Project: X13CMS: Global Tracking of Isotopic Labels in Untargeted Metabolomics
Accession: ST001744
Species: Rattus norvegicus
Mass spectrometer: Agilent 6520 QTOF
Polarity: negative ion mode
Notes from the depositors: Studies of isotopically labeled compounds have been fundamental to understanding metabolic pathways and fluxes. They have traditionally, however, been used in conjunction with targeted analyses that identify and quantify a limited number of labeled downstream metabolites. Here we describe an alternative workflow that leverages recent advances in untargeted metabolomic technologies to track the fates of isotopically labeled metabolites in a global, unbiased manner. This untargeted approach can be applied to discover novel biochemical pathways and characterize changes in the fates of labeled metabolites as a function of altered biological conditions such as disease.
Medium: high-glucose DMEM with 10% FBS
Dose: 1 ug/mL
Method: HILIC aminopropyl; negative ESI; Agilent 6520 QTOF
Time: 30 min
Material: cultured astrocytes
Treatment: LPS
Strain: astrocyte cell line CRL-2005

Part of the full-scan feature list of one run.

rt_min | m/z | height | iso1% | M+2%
14.05 | 95.980 | 4.9e3 | - | -
14.05 | 248.037 | 3.2e3 | - | -
14.09 | 68.996 | 6.8e3 | - | -
14.09 | 258.982 | 4.8e3 | - | -
14.09 | 311.132 | 3.8e3 | - | -
14.10 | 275.101 | 3.0e3 | - | -
14.12 | 331.099 | 2.4e3 | - | -
14.13 | 134.972 | 2.6e3 | - | -
14.16 | 102.055 | 1.0e4 | - | -
14.16 | 257.236 | 3.1e3 | - | -
14.18 | 237.013 | 4.4e3 | 17 | -
14.20 | 418.108 | 5.2e3 | - | -
14.20 | 87.044 | 4.2e3 | - | -
14.21 | 379.074 | 2.4e3 | - | -
14.21 | 188.087 | 2.3e3 | - | -
14.23 | 210.000 | 2.3e3 | - | -
14.24 | 247.975 | 2.7e3 | - | -
14.26 | 355.066 | 4.2e3 | - | -
14.26 | 297.107 | 3.9e3 | - | -
14.26 | 299.098 | 2.4e3 | - | -
14.27 | 228.159 | 2.5e3 | - | -
14.27 | 261.122 | 2.4e3 | - | -
14.27 | 415.020 | 2.3e3 | - | -
14.29 | 357.063 | 2.7e3 | - | -
14.30 | 245.978 | 3.8e3 | - | -
14.30 | 341.098 | 3.0e3 | - | -
14.32 | 168.035 | 4.2e3 | - | -
14.38 | 599.313 | 7.1e3 | 30 | -
14.38 | 294.114 | 5.0e3 | - | -
14.41 | 244.985 | 2.7e3 | - | -
14.45 | 225.075 | 2.6e3 | - | -
14.45 | 327.131 | 2.5e3 | - | -
14.46 | 283.951 | 3.4e3 | - | -
14.46 | 253.215 | 3.1e3 | - | -
14.48 | 281.954 | 3.4e3 | - | -
14.52 | 597.298 | 1.1e4 | 33 | -
14.54 | 218.033 | 3.3e3 | - | -
14.54 | 365.068 | 3.2e3 | - | -
14.57 | 80.917 | 1.0e4 | - | -
14.57 | 604.323 | 3.2e3 | - | -
